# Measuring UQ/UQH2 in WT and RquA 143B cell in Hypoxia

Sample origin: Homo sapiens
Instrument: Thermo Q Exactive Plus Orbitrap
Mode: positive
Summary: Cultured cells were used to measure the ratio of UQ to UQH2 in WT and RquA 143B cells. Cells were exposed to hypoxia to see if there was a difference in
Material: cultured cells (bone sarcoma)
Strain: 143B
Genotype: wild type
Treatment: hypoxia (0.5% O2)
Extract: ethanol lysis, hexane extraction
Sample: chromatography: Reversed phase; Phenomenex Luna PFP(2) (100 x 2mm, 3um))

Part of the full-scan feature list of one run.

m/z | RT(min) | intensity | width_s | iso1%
647.458 | 0.05 | 2.0e5 | 1 | 47
663.453 | 0.05 | 7.5e5 | 2 | 44
630.620 | 0.16 | 8.1e5 | 1 | 43
632.635 | 0.16 | 4.3e5 | 1 | 40
663.452 | 0.17 | 3.6e5 | 2 | 45
705.586 | 0.21 | 9.7e5 | 14 | -
630.621 | 0.29 | 3.3e5 | 1 | 50
632.635 | 0.29 | 1.9e5 | 1 | 40
630.619 | 0.39 | 4.5e5 | 1 | 47
632.633 | 0.39 | 2.6e5 | 1 | 38
632.634 | 0.44 | 4.2e5 | 0 | 40
631.625 | 0.44 | 2.8e5 | 0 | -
706.530 | 0.46 | 9.7e5 | 3 | -
788.615 | 0.47 | 1.0e7 | 22 | 47
720.587 | 0.47 | 4.7e6 | 22 | 39
744.590 | 0.47 | 3.5e6 | 15 | 47
792.553 | 0.47 | 3.3e6 | 6 | 51
810.599 | 0.47 | 2.8e6 | 22 | 47
772.606 | 0.47 | 2.6e6 | 22 | -
813.691 | 0.47 | 1.5e6 | 22 | -
704.516 | 0.47 | 1.5e6 | 23 | 25
796.618 | 0.47 | 1.2e6 | 6 | 47
812.611 | 0.47 | 1.2e6 | 22 | -
752.556 | 0.47 | 8.7e5 | 6 | 43
776.567 | 0.47 | 4.4e5 | 22 | -
838.639 | 0.47 | 2.8e5 | 6 | -
777.556 | 0.47 | 2.6e5 | 22 | -
818.599 | 0.47 | 2.3e5 | 7 | -
760.585 | 0.47 | 2.3e7 | 6 | 47
734.570 | 0.47 | 1.0e7 | 9 | 45
718.575 | 0.47 | 8.2e6 | 22 | 45
746.597 | 0.47 | 6.6e6 | 22 | 44
786.599 | 0.47 | 5.9e6 | 15 | 45
774.631 | 0.47 | 3.2e6 | 6 | 46
814.631 | 0.47 | 2.5e6 | 15 | -
748.619 | 0.47 | 2.3e6 | 6 | -
612.608 | 0.47 | 1.1e6 | 2 | 50
614.622 | 0.47 | 9.8e5 | 2 | 42
770.604 | 0.47 | 9.6e5 | 22 | -
816.713 | 0.47 | 8.9e5 | 22 | 29
836.618 | 0.47 | 8.3e5 | 15 | 51
798.633 | 0.47 | 8.0e5 | 7 | -
820.622 | 0.47 | 5.9e5 | 6 | -
799.650 | 0.47 | 4.2e5 | 7 | -
830.569 | 0.47 | 2.9e5 | 12 | 51
791.638 | 0.47 | 2.6e5 | 6 | -
610.594 | 0.47 | 2.6e5 | 1 | -
841.723 | 0.47 | 1.8e5 | 9 | 56
630.620 | 0.47 | 2.4e5 | 2 | 49
815.708 | 0.48 | 1.7e6 | 22 | -
802.637 | 0.48 | 1.9e5 | 3 | -
636.496 | 0.48 | 1.8e5 | 15 | -
608.384 | 0.48 | 2.2e5 | 1 | 35
737.580 | 0.48 | 2.3e5 | 13 | -
630.620 | 0.54 | 8.1e5 | 1 | 46
632.634 | 0.54 | 4.9e5 | 1 | 42
701.407 | 0.54 | 4.8e5 | 1 | -
601.518 | 0.54 | 2.0e5 | 1 | -
627.534 | 0.56 | 5.4e5 | 12 | -
904.592 | 0.56 | 3.0e5 | 11 | -
628.535 | 0.57 | 2.4e5 | 12 | -
887.564 | 0.57 | 2.3e5 | 16 | -
632.635 | 0.59 | 2.3e5 | 1 | 40
701.407 | 0.59 | 1.7e5 | 1 | -
706.551 | 0.61 | 4.5e5 | 2 | -
706.532 | 0.62 | 5.2e5 | 4 | -
731.592 | 0.65 | 3.6e5 | 1 | -
776.626 | 0.65 | 1.8e5 | 1 | -
630.620 | 0.67 | 5.0e5 | 0 | 49
632.634 | 0.67 | 3.1e5 | 0 | 47
838.644 | 0.67 | 1.8e5 | 9 | -
731.609 | 0.67 | 4.0e5 | 1 | -
760.359 | 0.68 | 1.8e5 | 4 | -
760.300 | 0.68 | 1.8e5 | 9 | -
706.550 | 0.70 | 5.6e5 | 1 | -
731.592 | 0.70 | 4.0e5 | 3 | -
738.543 | 0.71 | 3.1e5 | 10 | -
731.606 | 0.72 | 4.0e5 | 1 | -
706.551 | 0.72 | 5.3e5 | 1 | -
630.622 | 0.74 | 2.0e5 | 1 | 49
783.063 | 0.75 | 2.4e5 | 4 | -
756.551 | 0.75 | 2.3e6 | 4 | -
740.557 | 0.75 | 9.3e5 | 4 | 46
742.571 | 0.75 | 8.9e5 | 4 | -
714.541 | 0.75 | 3.9e5 | 4 | 46
832.584 | 0.75 | 3.6e5 | 5 | 49
767.570 | 0.75 | 2.8e5 | 5 | -
909.544 | 0.75 | 2.8e5 | 4 | -
728.527 | 0.75 | 1.7e5 | 4 | -
878.581 | 0.75 | 5.1e5 | 3 | -
892.525 | 0.75 | 2.7e5 | 3 | -
624.848 | 0.76 | 2.4e5 | 2 | -
850.553 | 0.76 | 1.8e6 | 3 | 51
634.877 | 0.76 | 1.7e6 | 1 | 11
702.865 | 0.76 | 1.2e6 | 1 | 12
757.554 | 0.76 | 1.0e6 | 4 | -
770.850 | 0.76 | 7.2e5 | 1 | 14
918.541 | 0.76 | 6.8e5 | 3 | 55
824.531 | 0.76 | 6.1e5 | 3 | 52
838.833 | 0.76 | 5.9e5 | 1 | -
766.569 | 0.76 | 5.9e5 | 4 | -
906.827 | 0.76 | 5.3e5 | 1 | 16
876.565 | 0.76 | 4.2e5 | 3 | 50
814.531 | 0.76 | 4.1e5 | 2 | 47
743.575 | 0.76 | 3.8e5 | 4 | -
974.816 | 0.76 | 3.3e5 | 1 | 18
986.527 | 0.76 | 2.9e5 | 2 | 56
835.684 | 0.76 | 2.7e5 | 2 | -
879.585 | 0.76 | 2.7e5 | 2 | 26
644.832 | 0.76 | 2.4e5 | 2 | -
692.832 | 0.76 | 2.1e5 | 2 | 13
946.564 | 0.76 | 1.8e5 | 3 | 51
712.819 | 0.76 | 1.8e5 | 2 | 18
790.547 | 0.76 | 2.6e5 | 2 | -
931.524 | 0.76 | 1.7e5 | 3 | -
816.573 | 0.77 | 2.4e5 | 3 | -
782.567 | 0.77 | 6.2e6 | 4 | 49
837.665 | 0.77 | 3.1e5 | 3 | 43
770.059 | 0.77 | 1.8e5 | 4 | -
910.545 | 0.77 | 1.7e5 | 4 | -
808.581 | 0.77 | 1.4e6 | 4 | 52
818.603 | 0.77 | 2.4e5 | 9 | -
836.620 | 0.79 | 5.6e5 | 29 | -
826.567 | 0.79 | 3.3e5 | 1 | 49
800.550 | 0.79 | 2.4e5 | 2 | 45
798.523 | 0.79 | 1.0e6 | 1 | 45
815.708 | 0.82 | 1.2e6 | 4 | -
800.646 | 0.82 | 2.0e5 | 1 | -
904.594 | 0.82 | 1.8e5 | 21 | -
884.595 | 0.83 | 4.1e5 | 2 | 52
800.621 | 0.84 | 2.4e5 | 1 | -
679.511 | 0.84 | 2.2e5 | 23 | -
799.664 | 0.85 | 2.4e5 | 2 | -
798.631 | 0.85 | 3.7e5 | 4 | -
726.543 | 0.85 | 3.3e5 | 28 | -
840.561 | 0.85 | 7.9e5 | 2 | 44
776.630 | 0.85 | 1.8e5 | 1 | -
799.636 | 0.86 | 2.0e5 | 1 | -
796.543 | 0.87 | 9.2e5 | 2 | 43
751.526 | 0.87 | 4.8e5 | 2 | -
760.300 | 0.88 | 1.9e5 | 10 | -
760.360 | 0.88 | 1.9e5 | 3 | 43
730.547 | 0.88 | 6.6e5 | 82 | -
752.518 | 0.89 | 1.7e6 | 2 | 43
776.644 | 0.89 | 1.9e5 | 2 | -
861.500 | 0.90 | 1.7e5 | 28 | -
737.580 | 0.91 | 2.2e5 | 76 | -
761.485 | 0.91 | 1.8e5 | 1 | -
708.488 | 0.91 | 2.5e6 | 2 | 40
815.709 | 0.91 | 1.2e6 | 4 | -
630.619 | 0.92 | 3.5e5 | 1 | 41
701.410 | 0.92 | 1.7e5 | 1 | -
788.613 | 0.92 | 6.5e6 | 95 | 46
764.601 | 0.93 | 3.3e5 | 86 | -
664.463 | 0.93 | 3.4e6 | 2 | 38
790.636 | 0.94 | 7.3e5 | 85 | -
734.570 | 0.94 | 8.9e6 | 82 | 45
814.631 | 0.94 | 1.5e6 | 85 | -
763.599 | 0.94 | 1.3e6 | 86 | -
815.681 | 0.94 | 1.2e6 | 3 | -
796.618 | 0.94 | 7.6e5 | 78 | -
760.875 | 0.94 | 1.8e5 | 48 | 50
776.644 | 0.94 | 1.7e5 | 2 | -
860.500 | 0.95 | 2.6e5 | 28 | -
760.692 | 0.95 | 2.5e5 | 1 | -
760.807 | 0.95 | 1.8e5 | 3 | 49
620.437 | 0.96 | 4.0e6 | 2 | 36
815.709 | 0.96 | 1.2e6 | 1 | -
760.360 | 0.96 | 2.0e5 | 1 | 39
760.300 | 0.96 | 1.8e5 | 1 | -
815.681 | 0.98 | 1.2e6 | 1 | -
797.625 | 1.01 | 3.7e5 | 79 | -
761.482 | 1.10 | 1.9e5 | 7 | -
705.586 | 1.10 | 3.2e5 | 3 | -
750.524 | 1.11 | 2.5e5 | 1 | -
705.606 | 1.13 | 3.5e5 | 1 | -
780.555 | 1.14 | 6.0e5 | 69 | -
705.586 | 1.14 | 3.0e5 | 3 | -
768.554 | 1.14 | 6.0e6 | 53 | -
770.587 | 1.14 | 1.0e6 | 92 | -
627.534 | 1.14 | 4.8e5 | 62 | 46
761.482 | 1.14 | 2.0e5 | 1 | -
731.559 | 1.17 | 2.6e5 | 1 | -
762.594 | 1.19 | 4.8e6 | 86 | -
769.557 | 1.19 | 2.9e6 | 53 | -
705.606 | 1.19 | 3.4e5 | 2 | -
731.575 | 1.22 | 2.6e5 | 3 | -
612.608 | 1.23 | 5.1e5 | 8 | 45
705.586 | 1.23 | 2.8e5 | 2 | -
705.602 | 1.24 | 3.1e5 | 48 | -
760.302 | 1.24 | 2.2e5 | 69 | -
731.561 | 1.25 | 2.5e5 | 1 | -
722.597 | 1.31 | 4.2e5 | 94 | -
760.585 | 1.31 | 2.8e7 | 85 | 46
720.590 | 1.31 | 3.8e6 | 94 | -
733.568 | 1.31 | 2.7e5 | 1 | -
731.568 | 1.33 | 2.3e5 | 1 | -
761.476 | 1.33 | 1.8e5 | 1 | -
704.516 | 1.35 | 2.9e5 | 5 | -
721.594 | 1.35 | 1.7e6 | 94 | -
